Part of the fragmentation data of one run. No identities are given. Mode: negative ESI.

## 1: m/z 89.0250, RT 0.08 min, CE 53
m/z:
71.014 87.009 89.025
Abundance:
2.0 2.0 100.0

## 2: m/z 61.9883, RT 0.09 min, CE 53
m/z:
61.988
Abundance:
100.0

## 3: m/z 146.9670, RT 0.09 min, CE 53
m/z:
61.988 65.937 75.672 81.283 83.255 84.457 95.150 114.925
Abundance:
100.0 1.8 1.9 1.6 1.6 1.7 1.6 2.6

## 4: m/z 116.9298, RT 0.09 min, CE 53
m/z:
71.068 99.927 102.890 116.930
Abundance:
4.0 100.0 5.0 65.4

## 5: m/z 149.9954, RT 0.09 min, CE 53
m/z:
52.521 65.559 79.791 95.470 106.006 136.154 141.264 145.759 149.996
Abundance:
31.2 40.3 34.4 45.6 100.0 36.4 41.4 36.3 93.4

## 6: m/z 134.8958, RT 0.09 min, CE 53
m/z:
81.451 84.555 99.927 118.424 134.896
Abundance:
8.0 7.8 32.2 10.5 100.0

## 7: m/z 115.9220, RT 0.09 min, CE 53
m/z:
53.873 53.905 56.627 62.045 72.408 73.584 99.927 100.815 106.673
Abundance:
55.1 83.9 60.1 60.3 63.2 58.4 100.0 71.1 75.0

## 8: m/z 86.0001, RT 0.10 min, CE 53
m/z:
50.325 51.687 52.493 58.428 86.000
Abundance:
25.8 25.6 26.3 26.1 100.0

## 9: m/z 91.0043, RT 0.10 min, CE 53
m/z:
56.888 68.968 82.649
Abundance:
86.7 97.8 100.0

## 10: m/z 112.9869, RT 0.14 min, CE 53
m/z:
54.947 56.579 61.380 64.859 65.948 68.996 77.366 83.161 108.346
Abundance:
31.8 32.2 41.1 39.4 37.9 100.0 33.9 39.3 37.5

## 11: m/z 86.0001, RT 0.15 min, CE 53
m/z:
50.906 50.985 52.954 55.999 57.001 77.104
Abundance:
96.1 85.4 100.0 88.4 80.6 99.5

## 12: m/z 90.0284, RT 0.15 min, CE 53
m/z:
58.733 75.319 90.029
Abundance:
25.7 28.6 100.0

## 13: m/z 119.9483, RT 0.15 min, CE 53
m/z:
50.203 55.404 59.401 61.988 78.239 81.446 92.770
Abundance:
4.2 4.3 5.8 100.0 5.1 5.1 5.3

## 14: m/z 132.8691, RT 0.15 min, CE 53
m/z:
51.665 61.583 65.296 65.456 106.964 126.549 132.869
Abundance:
16.7 21.9 22.3 17.7 17.8 20.5 100.0

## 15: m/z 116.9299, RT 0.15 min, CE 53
m/z:
57.399 61.656 65.370 78.475 80.252 104.386 109.648 115.282
Abundance:
78.1 80.5 84.0 81.2 85.2 81.0 85.5 100.0

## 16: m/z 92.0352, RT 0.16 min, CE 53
m/z:
51.776 92.035
Abundance:
47.5 100.0

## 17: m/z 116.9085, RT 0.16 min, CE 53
m/z:
65.501 77.655 79.931 99.927 108.608
Abundance:
5.1 5.4 5.5 100.0 5.2

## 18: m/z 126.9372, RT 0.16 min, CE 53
m/z:
53.359 55.616 74.269 77.020 79.934 118.766
Abundance:
84.7 77.2 83.8 85.6 91.0 100.0

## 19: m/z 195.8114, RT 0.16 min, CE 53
m/z:
65.912 115.080 160.843 195.811
Abundance:
14.6 17.9 100.0 20.5

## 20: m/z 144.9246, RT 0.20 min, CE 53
m/z:
55.080 65.543 69.000 69.825 72.486 119.660 132.903
Abundance:
84.7 78.1 93.8 78.9 86.6 96.6 100.0

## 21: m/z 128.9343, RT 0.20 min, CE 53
m/z:
54.241 79.937 81.357 90.872 92.301 118.676
Abundance:
78.8 100.0 92.7 86.8 93.9 92.8

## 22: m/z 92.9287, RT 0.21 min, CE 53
m/z:
54.915 57.160 73.758 77.165 80.207
Abundance:
82.3 72.7 86.6 100.0 99.4

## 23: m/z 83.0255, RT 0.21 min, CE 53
m/z:
51.001 52.118 60.622 65.203 66.865 83.026
Abundance:
29.0 30.2 29.3 32.3 32.0 100.0

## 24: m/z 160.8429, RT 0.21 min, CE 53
m/z:
55.728 95.619 105.573 107.082 119.099 142.593 160.844
Abundance:
68.6 70.8 77.8 77.4 75.7 68.6 100.0

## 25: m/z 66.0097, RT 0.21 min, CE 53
m/z:
66.010
Abundance:
100.0

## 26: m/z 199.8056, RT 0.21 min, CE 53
m/z:
54.646 55.508 60.742 60.747 63.115 73.260 80.695 84.740 96.282 142.427 163.557 170.254 171.949
Abundance:
77.2 73.9 84.2 81.0 73.0 91.2 83.6 88.5 93.2 87.6 100.0 83.4 98.6

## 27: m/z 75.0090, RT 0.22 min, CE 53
m/z:
60.029 75.009
Abundance:
65.4 100.0

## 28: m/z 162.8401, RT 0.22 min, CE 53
m/z:
50.948 54.365 60.775 61.988 66.523 80.197 135.647 154.836 159.714
Abundance:
75.6 86.1 84.7 100.0 89.6 89.5 94.9 93.1 85.2

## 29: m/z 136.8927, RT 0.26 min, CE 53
m/z:
61.988 98.958 102.873 136.893
Abundance:
27.7 31.8 30.2 100.0

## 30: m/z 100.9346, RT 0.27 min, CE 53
m/z:
61.534 73.292 100.935
Abundance:
72.7 86.3 100.0

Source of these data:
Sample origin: Rattus norvegicus
Mass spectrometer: Thermo Q Exactive Orbitrap
Health: control (group housed)
Treatment: fluoxetine
Material: serum
Dose: 15 mg/kg/day
Time: 3 weeks treatment
This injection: group: Control
Study: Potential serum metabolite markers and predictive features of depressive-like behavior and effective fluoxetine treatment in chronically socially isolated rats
